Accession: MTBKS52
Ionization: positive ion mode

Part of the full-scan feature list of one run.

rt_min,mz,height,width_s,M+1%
14.21,182.968,3.5e1,5,-
14.21,115.969,2.0e1,10,-
14.21,241.892,1.8e1,6,-
14.22,537.196,3.0e1,4,-
14.22,526.438,2.2e1,10,-
14.22,304.982,1.9e1,6,-
14.23,271.610,1.5e1,4,-
14.23,685.135,1.5e1,3,-
14.23,113.972,1.3e1,5,-
14.23,165.993,1.3e1,3,-
14.24,271.104,5.4e1,22,-
14.24,433.237,1.6e1,6,-
14.24,284.918,1.6e1,7,-
14.24,110.025,1.6e1,3,-
14.24,291.118,1.1e1,6,-
14.25,141.962,2.6e1,13,-
14.25,512.233,1.9e1,7,-
14.26,314.290,5.5e1,4,-
14.26,633.426,2.5e1,3,-
14.26,598.444,1.2e1,3,-
14.26,454.467,9.1e0,6,-
14.26,492.460,9.1e0,4,-
14.27,290.613,2.5e1,5,-
14.27,578.194,1.8e1,4,-
14.27,641.148,1.8e1,4,-
14.27,117.965,1.1e1,8,-
14.27,672.445,9.1e0,4,-
14.27,967.564,4.3e1,9,-
14.27,186.987,2.9e1,7,-
14.27,270.603,2.6e1,4,-
14.27,241.895,2.0e1,5,-
14.27,536.201,1.8e1,6,-
14.28,284.924,1.7e1,4,-
14.28,538.203,1.7e1,11,-
14.28,682.148,1.2e1,4,-
14.29,452.410,1.8e1,5,-
14.29,101.014,1.2e1,8,-
14.30,506.264,2.2e1,4,-
14.30,552.564,1.4e1,3,-
14.31,165.998,2.3e1,5,-
